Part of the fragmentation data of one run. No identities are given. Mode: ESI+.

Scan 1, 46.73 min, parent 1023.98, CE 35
380.68 103
480.48 48
560.06 105
581.46 53
605.50 91
625.51 203
691.74 66
725.60 62
730.91 164
742.43 126
773.95 152
784.63 154
813.06 210
816.57 140
844.75 252
867.38 264
891.72 61
899.03 272
907.12 181
908.30 53
921.21 156
951.67 70
963.16 385
964.89 71
977.74 999
984.48 40
986.51 226
988.51 95
991.51 789
994.55 437
1000.12 991
1002.58 233
1004.72 150
1005.55 358
1008.96 341
1009.61 100

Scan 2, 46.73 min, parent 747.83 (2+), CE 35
329.18 37
444.15 74
476.10 37
589.13 101
591.19 204
654.62 45
660.40 29
672.75 25
681.19 92
681.93 33
690.30 253
691.02 23
704.39 103
720.34 83
729.88 34
775.42 91
791.14 108
886.33 23
904.27 399
905.20 26
906.46 157
1035.28 41
1051.20 161
1108.52 63
1163.72 22
1237.33 53
1308.23 109
1361.31 54
1379.34 999
1380.41 123

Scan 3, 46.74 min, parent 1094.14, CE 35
336.20 67
512.17 59
542.89 65
549.25 58
573.35 74
682.43 105
697.28 57
742.45 118
764.82 101
794.32 107
815.65 185
819.56 162
864.61 363
868.82 69
898.59 163
900.24 81
909.01 60
916.95 128
947.85 68
949.77 442
960.40 81
977.83 194
993.45 61
995.70 598
1007.64 128
1020.67 62
1026.15 264
1032.70 176
1033.51 65
1049.76 941
1060.90 849
1063.45 144
1065.52 214
1071.78 140
1076.62 999
1077.48 173

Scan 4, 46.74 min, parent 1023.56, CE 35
401.30 195
620.83 555
622.94 126
642.31 382
651.44 178
723.53 676
744.56 594
892.10 593
904.67 314
910.80 313
940.88 245
976.67 696
984.80 999
986.79 213
1001.38 555
1005.65 689
1007.31 502
1023.45 628

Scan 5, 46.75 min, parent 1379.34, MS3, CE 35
547.53 999
775.33 179
1064.67 675
1154.77 397
1345.40 653

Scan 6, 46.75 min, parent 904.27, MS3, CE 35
248.58 59
314.06 210
372.13 40
389.38 36
445.56 95
570.88 60
571.49 95
588.98 273
645.46 102
667.51 23
684.06 54
688.28 75
689.21 51
702.86 107
720.10 130
754.20 91
755.13 117
757.58 33
773.41 549
775.52 179
791.01 999
791.64 425
793.48 365
811.35 114
886.25 481

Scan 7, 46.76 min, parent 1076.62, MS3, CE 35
347.16 388
547.88 144
742.55 236
1007.86 999

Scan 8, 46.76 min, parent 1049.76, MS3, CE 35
908.08 999

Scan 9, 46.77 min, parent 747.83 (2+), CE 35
300.31 193
458.61 267
476.16 134
483.32 220
571.32 224
591.32 172
614.54 638
641.12 312
672.31 337
681.56 228
685.90 163
690.33 210
700.15 199
704.45 227
717.80 196
729.59 296
730.83 295
773.40 183
775.59 168
800.51 619
820.64 145
865.61 814
870.68 469
885.90 122
902.31 166
904.31 649
928.65 369
956.70 254
969.95 278
993.18 265
1051.43 544
1062.51 193
1084.29 223
1244.49 192
1308.35 872
1379.35 999

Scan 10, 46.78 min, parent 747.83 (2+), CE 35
329.27 26
444.19 68
476.25 43
589.30 32
591.26 200
672.46 41
681.27 59
690.22 225
704.35 90
720.11 82
729.74 23
775.45 77
791.18 163
886.29 28
904.23 324
905.39 35
906.43 27
1051.21 247
1052.16 37
1108.16 28
1237.46 47
1308.29 129
1343.37 21
1361.34 57
1379.34 999
1380.38 159

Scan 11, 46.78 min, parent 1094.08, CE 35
378.18 126
393.24 164
433.78 135
494.92 168
546.73 128
597.27 131
609.63 221
632.52 246
685.67 167
702.17 158
731.13 155
742.35 199
819.77 599
836.64 236
864.28 170
891.96 177
898.80 281
906.12 402
915.01 261
949.73 766
957.88 324
977.68 487
978.45 128
995.62 752
1003.35 327
1008.36 242
1009.21 290
1018.93 148
1024.32 311
1032.59 334
1034.87 279
1048.69 465
1056.28 272
1072.56 274
1077.03 999
1077.97 311

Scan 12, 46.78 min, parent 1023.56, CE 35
354.62 72
419.80 65
423.44 74
429.66 44
523.67 32
527.60 39
616.36 35
645.22 45
651.26 128
702.67 56
708.77 68
743.58 109
791.04 56
815.39 32
824.78 105
862.07 55
883.90 50
892.54 210
908.57 37
923.24 25
942.72 138
971.71 106
972.36 32
974.86 169
982.08 155
985.74 39
1001.80 999
1004.31 315
1006.28 122

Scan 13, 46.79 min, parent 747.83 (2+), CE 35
328.92 31
444.14 38
445.25 24
463.13 22
589.25 46
591.38 102
592.32 55
655.36 26
660.33 48
661.21 25
690.76 153
705.40 71
720.34 22
721.38 47
730.35 26
776.29 43
791.25 98
792.09 59
821.05 60
832.47 26
904.16 149
905.39 202
907.25 45
920.67 41
1051.29 62
1052.40 133
1108.17 35
1109.09 32
1238.42 41
1308.16 22
1309.45 66
1362.46 21
1380.20 999
1381.20 32

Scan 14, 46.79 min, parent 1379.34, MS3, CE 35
476.78 864
543.49 999
688.61 555
1041.42 833
1099.54 465

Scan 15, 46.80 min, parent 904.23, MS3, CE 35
273.09 58
353.34 41
423.27 49
442.37 375
589.28 188
684.16 122
720.27 272
739.07 406
754.47 150
755.38 265
757.58 101
773.40 236
791.13 999
791.74 515
793.36 75
886.65 370
887.60 190

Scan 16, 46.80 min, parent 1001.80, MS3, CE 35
300.00 504
834.59 233
981.03 999

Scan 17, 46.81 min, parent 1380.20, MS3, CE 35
617.58 458
904.42 999
1006.11 238
1270.78 91
1361.56 636

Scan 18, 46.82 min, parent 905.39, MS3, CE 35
498.82 999
517.75 102
575.51 54

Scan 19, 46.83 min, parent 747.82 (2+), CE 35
329.03 187
356.25 81
423.64 160
444.12 170
482.31 126
545.00 81
591.62 207
662.06 314
685.65 110
690.29 589
695.83 107
704.35 203
712.54 70
721.05 434
730.50 246
791.11 208
827.51 95
861.70 89
867.53 107
893.38 504
894.34 122
898.81 308
904.36 528
906.55 107
1035.57 68
1048.35 81
1051.52 591
1067.30 149
1122.56 92
1228.43 210
1237.20 99
1308.58 254
1363.70 129
1378.90 561
1379.56 999
1492.02 85

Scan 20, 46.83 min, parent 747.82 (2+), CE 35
329.13 50
387.30 27
444.17 72
476.35 32
573.38 29
589.13 39
591.18 233
592.38 24
647.68 22
654.56 68
660.36 28
672.33 43
681.31 82
690.22 250
704.38 149
720.27 63
730.03 41
775.34 59
791.27 160
868.66 20
904.20 362
904.95 23
905.98 82
906.66 27
1035.52 37
1051.23 263
1052.27 30
1108.33 27
1237.14 46
1308.24 150
1361.47 75
1379.32 999
1380.28 92

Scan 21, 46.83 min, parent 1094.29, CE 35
453.88 84
523.28 51
612.57 55
618.56 105
672.35 70
730.69 84
734.55 123
742.34 74
845.49 49
848.76 70
898.75 147
932.21 57
943.59 157
949.85 85
951.11 64
958.97 75
960.59 61
962.65 421
977.90 85
995.84 141
1025.97 61
1032.54 381
1034.07 112
1040.30 156
1041.19 171
1046.51 93
1048.76 228
1061.06 548
1062.49 243
1065.49 556
1066.11 233
1067.62 112
1076.76 999
1077.53 116
1080.01 196
1083.55 49

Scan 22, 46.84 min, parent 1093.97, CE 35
415.50 142
523.49 172
533.56 192
559.99 125
594.58 145
672.31 175
686.37 90
700.53 112
725.68 150
728.59 138
742.34 106
804.56 133
819.58 98
848.72 93
858.11 86
867.00 228
900.54 205
916.73 175
946.58 101
951.23 194
978.62 137
989.73 186
995.58 999
1008.00 576
1011.78 122
1016.75 300
1029.33 350
1032.43 856
1041.72 177
1055.49 91
1060.02 136
1060.88 386
1064.75 518
1075.83 141
1077.32 447
1077.95 132

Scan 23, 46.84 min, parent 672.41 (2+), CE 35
566.88 29
588.88 20
602.29 22
610.95 30
619.95 31
632.93 23
641.93 27
655.29 999

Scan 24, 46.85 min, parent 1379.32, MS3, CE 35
415.12 999
568.13 721

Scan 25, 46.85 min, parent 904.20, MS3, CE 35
643.15 999

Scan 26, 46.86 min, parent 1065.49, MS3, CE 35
674.62 999

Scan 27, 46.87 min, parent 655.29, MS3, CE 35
217.33 78
221.12 134
240.97 365
250.28 116
283.22 119
285.23 124
287.11 330
327.19 80
331.34 100
355.36 104
367.50 81
371.30 189
375.15 132
376.61 104
382.24 175
401.07 102
411.14 108
415.14 448
419.31 122
421.09 108
459.30 151
470.06 187
503.65 108
525.45 88
533.56 176
536.23 857
547.15 172
551.35 340
558.22 652
580.28 447
586.20 122
589.30 263
602.32 168
611.45 784
633.39 999
646.39 128

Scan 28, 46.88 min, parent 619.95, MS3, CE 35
360.34 999
404.22 480
426.11 123
492.20 490
536.39 202
567.32 101
597.81 891
601.73 136

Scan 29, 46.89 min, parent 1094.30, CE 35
419.13 42
421.88 66
488.27 37
576.19 82
621.99 66
632.71 119
684.80 35
722.00 49
736.46 48
745.05 44
760.47 134
848.75 76
898.50 76
899.60 63
953.35 279
962.74 180
963.45 41
977.86 89
993.51 40
995.65 95
998.50 106
1007.85 132
1012.91 57
1013.82 38
1015.21 112
1032.64 999
1033.51 80
1040.64 60
1057.05 47
1060.73 581
1062.63 130
1065.28 456
1069.45 88
1072.95 247
1077.09 403
1080.09 119

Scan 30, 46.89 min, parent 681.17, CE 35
271.15 462
501.30 29
519.21 999

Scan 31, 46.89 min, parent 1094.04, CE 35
353.42 101
454.94 142
487.46 92
568.37 172
625.37 127
637.52 425
684.76 115
691.80 199
748.87 87
751.52 194
795.37 208
829.82 137
836.69 216
845.59 169
848.77 211
866.99 165
878.60 162
881.67 124
887.90 143
889.97 272
917.26 257
927.62 143
947.75 93
960.47 272
961.25 279
961.85 88
962.76 290
977.61 524
995.89 999
999.26 369
1030.21 104
1052.85 127
1059.15 152
1060.69 204
1076.68 328
1077.71 266

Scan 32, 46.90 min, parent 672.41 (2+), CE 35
544.86 23
588.93 32
611.09 52
619.84 27
633.16 31
641.86 48
655.31 999

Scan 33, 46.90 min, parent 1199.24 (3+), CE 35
1007.39 119
1161.90 142
1171.42 111
1455.51 130
1581.42 137
1590.21 252
1809.25 100
1867.31 134
1877.03 132
1879.07 456
1907.11 316
1912.49 140
1915.50 353
1920.43 101
1924.01 331
1943.82 178
1948.33 308
1956.97 313
1960.35 402
1961.42 204
1962.12 199
1962.81 425
1964.34 481
1970.41 649
1974.02 174
1975.26 588
1979.27 154
1979.98 315
1982.43 999
1986.45 252
1989.90 139
1992.32 248
1993.58 220
1995.11 220
1997.02 228
1998.44 764

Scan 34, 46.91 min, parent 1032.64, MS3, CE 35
332.42 163
977.08 317
990.58 999

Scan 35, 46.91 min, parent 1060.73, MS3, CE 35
532.32 999

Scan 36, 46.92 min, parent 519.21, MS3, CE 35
271.06 999
433.14 160
500.95 26

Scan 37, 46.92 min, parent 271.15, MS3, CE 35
144.83 112
149.08 654
152.88 571
159.10 119
187.10 58
197.30 37
203.21 84
215.11 999
225.09 73
229.22 42
243.13 600
253.05 305

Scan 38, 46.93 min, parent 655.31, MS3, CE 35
221.07 499
239.13 301
241.22 362
250.19 363
294.17 294
309.33 228
316.13 758
327.25 884
338.22 509
371.29 967
375.25 508
382.31 999
415.28 621
419.11 594
426.27 468
445.60 235
448.33 378
459.10 271
463.07 233
470.37 377
487.24 236
492.27 438
503.61 212
507.24 235
514.34 352
533.48 213
536.40 439
543.70 289
558.17 477
567.10 500
580.47 319
602.42 798
611.44 827
631.62 346
633.34 912
637.55 399

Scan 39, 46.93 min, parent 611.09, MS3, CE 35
328.43 470
360.31 933
502.63 646
545.06 999
558.64 468

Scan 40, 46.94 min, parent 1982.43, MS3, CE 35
1808.20 46
1822.37 31
1826.85 48
1854.46 51
1866.89 40
1880.67 314
1881.72 216
1886.38 85
1888.31 66
1890.21 118
1892.87 51
1903.23 52
1906.13 335
1914.54 286
1918.31 89
1920.24 158
1926.10 197
1927.11 59
1930.06 69
1933.16 255
1937.42 37
1940.74 31
1942.79 999
1944.65 30
1951.22 82
1956.26 388
1957.78 589
1961.70 363
1962.77 149
1964.08 206
1964.85 67
1969.74 61
1971.09 127
1975.31 114
1977.97 70
1980.27 520

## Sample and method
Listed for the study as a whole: food metagenome, blank sample
Mass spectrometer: LTQ-FT (Thermo Fisher Scientific)
Run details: organism: food metagenome; food: Pork hum
Title: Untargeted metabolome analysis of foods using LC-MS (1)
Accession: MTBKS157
